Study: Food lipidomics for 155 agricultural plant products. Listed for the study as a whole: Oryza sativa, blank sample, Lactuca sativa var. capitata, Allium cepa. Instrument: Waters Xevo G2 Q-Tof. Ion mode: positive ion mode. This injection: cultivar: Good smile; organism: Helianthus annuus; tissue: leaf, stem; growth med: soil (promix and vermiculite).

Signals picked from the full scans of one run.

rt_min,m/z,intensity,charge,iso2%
8.74,758.5550,7.3e2,-,-
8.74,928.8419,6.5e2,-,-
8.74,749.6083,5.8e2,-,-
8.74,111.0913,4.8e2,-,-
8.74,167.0350,4.5e2,-,-
8.74,827.7785,3.5e2,-,-
8.74,747.6004,3.5e2,-,-
8.74,964.8113,7.5e2,-,-
8.74,872.5852,5.7e2,-,-
8.74,759.5831,5.4e2,-,-
8.75,391.2808,1.4e3,-,-
8.75,865.7969,5.5e2,-,-
8.75,715.4862,4.7e2,-,-
8.75,941.8380,4.6e2,1,-
8.75,170.1295,9.9e2,-,-
8.75,1061.8917,4.4e2,-,-
8.76,715.5062,7.8e2,-,-
8.76,888.7860,7.7e2,-,-
8.76,169.1341,4.8e2,-,-
8.76,952.8565,3.9e2,-,-
8.76,939.7907,3.5e2,-,-
8.76,149.9304,8.9e2,-,-
8.76,705.6363,7.1e2,-,-
8.76,866.8048,4.2e2,-,-
8.76,338.3424,3.8e2,-,-
8.77,758.5727,6.8e2,-,-
8.77,894.5382,6.4e2,-,-
8.77,392.2887,5.0e2,-,-
8.77,155.1170,4.9e2,-,-
8.77,994.8677,4.3e2,-,-
8.77,873.5901,4.1e2,-,-
8.77,889.8075,3.9e2,-,-
8.77,1004.8608,3.2e2,-,-
8.77,968.8566,1.5e3,-,-
8.77,892.8327,7.2e2,1,-
8.77,1051.8450,5.1e2,-,-
8.77,1280.3575,3.8e2,-,-
8.77,128.1053,3.1e2,-,-
8.78,1063.9198,9.3e2,-,-
8.78,952.8346,6.2e2,1,-
8.78,750.7237,4.0e2,-,-
8.78,717.4416,3.1e2,-,-
8.79,695.4661,4.2e2,-,-
8.79,872.5714,8.2e2,-,-
8.79,167.0327,5.0e2,-,-
8.80,1043.8223,6.8e2,-,-
8.80,931.7802,6.5e2,1,-
8.80,1042.8990,3.6e2,-,-
8.80,1051.9173,3.5e2,-,-
8.81,750.6244,1.3e3,-,-
8.81,1092.9140,3.4e2,-,-
8.81,855.7468,3.2e2,1,-
8.82,892.8171,9.2e2,-,-
8.83,678.6254,9.6e2,-,-
8.83,891.8103,9.3e2,-,-
8.83,893.8430,6.8e2,-,-
8.83,1113.7651,5.5e2,1,-
8.83,954.8231,5.0e2,-,-
8.83,1066.9290,3.7e2,-,-
8.83,907.5175,3.3e2,-,-
8.83,757.5515,3.1e2,-,-
8.84,871.5907,7.7e2,-,-
8.84,383.3727,7.0e2,-,-
8.84,1048.9029,5.1e2,-,-
8.84,575.4901,5.1e2,-,-
8.84,1050.9254,4.8e2,-,-
8.84,1028.8694,4.6e2,-,-
8.84,953.8134,3.7e2,-,-
8.84,1092.9313,3.6e2,-,-
8.84,1005.8597,1.2e3,1,-
8.84,712.4849,1.1e3,1,-
8.84,969.8910,7.4e2,-,-
8.84,169.1363,6.5e2,-,-
8.84,1028.8471,6.0e2,-,-
8.84,954.8665,4.6e2,-,-
8.84,738.5010,4.1e2,-,-
8.84,1006.8907,3.9e2,1,-
8.84,704.6358,3.1e2,-,-
8.85,879.8138,6.2e2,1,-
8.85,139.1222,5.2e2,-,-
8.85,1027.8427,4.5e2,-,-
8.85,171.1513,3.9e2,-,-
8.85,1112.7627,5.1e2,-,-
8.85,758.5620,4.9e2,-,-
8.85,695.4760,4.5e2,-,-
8.85,673.4849,4.4e2,-,-
8.85,679.6259,4.0e2,-,-
8.85,915.8222,3.7e2,-,-
8.85,756.5509,3.4e2,-,-
8.85,537.4442,9.3e2,-,-
8.85,750.6144,8.3e2,-,-
8.85,920.8178,4.7e2,-,-
8.85,888.8165,4.3e2,-,-
8.86,395.3653,9.0e2,-,-
8.86,890.7873,6.3e2,-,-
8.86,1065.9363,5.9e2,-,-
8.86,929.8138,4.3e2,-,-
8.86,546.4912,3.8e2,-,-
8.86,954.8569,3.5e2,-,-
8.86,170.1313,1.1e3,-,-
